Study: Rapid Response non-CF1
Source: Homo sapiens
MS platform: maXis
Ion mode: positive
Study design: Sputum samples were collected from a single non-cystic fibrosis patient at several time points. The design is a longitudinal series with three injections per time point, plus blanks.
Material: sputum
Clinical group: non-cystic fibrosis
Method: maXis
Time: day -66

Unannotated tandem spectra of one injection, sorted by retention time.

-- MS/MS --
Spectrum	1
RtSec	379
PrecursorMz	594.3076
mass/charge	I
311.1246	100
312.1263	39
142.9346	32
337.2724	25
184.0713	16
580.3339	16
338.2744	15
483.3972	14
217.1980	14
295.1423	14
289.1345	13
352.1517	13
178.1194	13
144.9308	12
238.8095	12
122.9529	11
163.0591	11
120.9530	11
549.0189	11
96.1328	10
161.1255	10
256.8729	10
155.0040	10
156.0464	10
290.1401	10
313.1185	10
270.1700	9
274.8824	9
309.1458	9
403.2368	9
439.0041	9
490.1865	9
294.1562	9
437.1942	9
555.2780	8
586.3785	8

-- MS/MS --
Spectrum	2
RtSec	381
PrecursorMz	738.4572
mass/charge	I
437.1924	100
184.0727	75
438.1986	25
439.2060	22
185.0729	19
447.1401	16
184.1050	15
300.1976	11
301.0938	11
304.0641	11
656.3364	11
328.2680	10
279.1471	9
186.0752	9
311.1205	9
321.2219	9
119.0845	9
164.0124	9
321.1364	8
243.1265	8
204.0301	8
590.2503	8
287.0671	8
313.1185	8
513.3529	8
626.3999	8
367.1778	8
388.1797	8
431.1181	8
460.2083	8
83.9011	8
325.2568	8
477.2676	8
500.3569	8
202.1011	7
259.0919	7

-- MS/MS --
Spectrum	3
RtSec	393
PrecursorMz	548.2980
mass/charge	I
184.0728	100
185.0755	47
363.2868	43
361.2700	41
104.1034	24
186.0723	24
282.2813	24
364.2962	20
86.0919	15
81.0699	15
147.1126	15
376.2872	15
109.0995	15
121.0982	15
511.2106	15
228.9599	14
117.0712	14
266.0782	14
201.0847	14
254.9868	14
376.3451	14
132.0877	13
119.0844	13
361.2252	13
501.0546	13
105.1097	13
296.0032	13
297.2357	13
167.9768	13
124.9982	12
131.0798	12
187.0742	12
283.2835	12
228.9793	12
362.2724	12
411.1344	12

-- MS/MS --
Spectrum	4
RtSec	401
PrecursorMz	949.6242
mass/charge	I
496.3399	100
184.0740	30
497.3448	27
518.3172	13
498.3467	10
185.0732	9
498.2601	6
496.4382	5
454.2883	5
67.9260	4
534.3032	4
86.0909	4
187.1490	4
489.7728	4
519.3229	4
478.3211	4
282.3244	4
381.2046	4
125.0003	4
338.2653	3
470.2539	3
495.8051	3
546.2836	3
476.2605	3
143.1224	3
218.1423	3
479.3326	3
598.3964	3
130.1054	3
604.6368	3
531.3843	3
847.5131	3
945.5291	3
451.4570	3
498.9083	3
630.2464	3

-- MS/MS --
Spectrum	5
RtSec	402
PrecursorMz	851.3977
mass/charge	I
437.1937	100
518.3203	93
438.2000	70
249.1579	32
117.0911	30
459.2491	26
233.1743	23
184.0692	23
439.1935	22
296.2956	21
848.6462	19
519.3312	18
102.1011	18
808.0076	17
278.1747	16
461.1340	16
296.3285	16
110.0747	15
553.2422	15
175.0973	14
283.1501	14
413.2415	14
465.2239	14
565.1962	14
255.1204	13
231.1703	13
146.9790	13
186.1220	13
812.4780	13
471.9236	13
235.0795	13
183.1519	12
342.2401	12
425.3180	12
569.4479	12
115.0923	12

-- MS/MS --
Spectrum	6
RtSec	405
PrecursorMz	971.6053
mass/charge	I
496.3403	100
518.3201	48
459.2501	17
519.3213	15
497.3353	10
205.0650	9
520.3260	7
146.9914	7
314.1430	7
645.4179	7
233.1604	7
461.2581	7
484.2195	6
460.2511	6
485.2786	6
265.2654	5
496.4163	5
553.2846	5
630.6083	5
104.1075	5
347.7267	5
518.4233	5
746.3528	5
519.4150	5
299.0656	5
496.1860	5
645.5694	5
809.3644	5
498.3492	4
308.2902	4
523.2139	4
462.3089	4
466.6959	4
491.3889	4
493.2281	4
494.5269	4

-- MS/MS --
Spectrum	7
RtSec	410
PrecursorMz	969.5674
mass/charge	I
313.2745	100
314.2771	18
449.2661	16
467.2764	16
468.2828	6
485.2870	5
450.2681	5
155.0079	3
393.2400	3
315.2774	3
247.0571	2
229.0503	2
394.2446	2
451.2743	1
173.0216	1
480.3075	1

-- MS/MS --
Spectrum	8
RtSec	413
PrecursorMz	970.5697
mass/charge	I
313.2726	100
314.2755	28
496.3389	27
467.2757	26
482.3596	22
449.2633	18
483.3684	12
468.2810	10
450.2680	9
529.2435	9
393.2382	8
482.3094	8
481.3123	7
315.2806	7
247.0554	6
229.0500	6
480.3062	6
340.2947	5
485.2815	5
104.1052	5
459.2355	4
488.3143	4
486.2802	4
533.2822	4
518.3185	3
105.1087	3
469.2749	3
216.1324	3
98.9914	3
313.1434	3
155.0049	3
504.2585	3
241.7795	3
398.9881	3
460.2805	3
317.0663	3

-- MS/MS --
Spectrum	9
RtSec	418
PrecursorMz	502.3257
mass/charge	I
313.2752	100
445.2686	33
443.2533	26
459.2485	23
444.2614	18
104.1068	17
441.2396	12
314.2788	12
173.0173	12
86.0967	11
89.0564	11
146.9788	11
228.9783	9
161.1407	9
379.2783	9
293.0732	9
155.0053	9
120.9635	8
109.1009	8
91.0542	8
133.0790	8
269.0571	8
214.9568	8
265.0226	8
80.9701	8
239.1599	8
145.0962	8
460.2495	8
239.2354	7
437.2609	7
178.8339	7
184.0714	7
476.2217	7
93.0664	7
195.1201	7
486.1373	7

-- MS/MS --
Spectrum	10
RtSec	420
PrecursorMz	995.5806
mass/charge	I
313.2726	100
339.2894	91
482.3620	42
480.3458	37
475.2834	30
467.2733	30
449.2605	28
510.3539	22
483.3617	20
314.2726	20
481.3486	20
493.2906	18
534.2891	16
476.2954	12
480.3060	12
511.3503	12
533.2875	12
451.2587	11
462.2845	11
369.9369	10
466.3181	10
468.2848	10
481.3191	10
489.3187	10
511.2849	9
482.4436	9
305.8796	9
155.0069	8
157.9719	8
367.7075	8
104.1075	8
335.3324	8
340.2942	7
487.2397	7
321.7459	7
485.2898	7

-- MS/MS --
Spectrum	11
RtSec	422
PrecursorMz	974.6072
mass/charge	I
464.3144	100
465.3175	17
508.3821	12
310.3104	9
466.3203	8
198.0541	8
446.3043	6
155.0102	5
510.3705	5
464.3791	5
534.2922	5
508.2762	4
102.0911	4
67.0898	4
447.3058	4
292.2972	3
101.0653	3
459.1259	3
476.3301	3
493.3051	3
173.0202	3
327.2902	3
465.3907	3
120.0780	3
174.0284	3
264.2691	3
365.3137	3
417.2275	3
339.1654	3
407.2546	3
682.5970	3
714.5442	3
317.1732	3
328.2897	3
421.0122	3
946.4648	3

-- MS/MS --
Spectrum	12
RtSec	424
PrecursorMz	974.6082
mass/charge	I
464.3144	100
465.3177	41
508.3770	32
509.3763	21
310.3080	16
173.0156	15
510.3542	14
292.2984	13
466.3185	13
530.3537	8
449.2829	8
533.3450	8
330.7220	7
421.2791	6
199.0551	6
467.3250	6
448.3348	6
446.3052	6
493.3432	5
344.6866	5
657.1163	5
466.2626	5
545.3435	5
314.1785	5
461.2754	5
465.0665	5
104.1045	5
171.0048	5
247.2416	5
325.1316	5
364.3116	5
371.9012	5
467.1922	4
469.3280	4
935.0640	4
447.3096	4
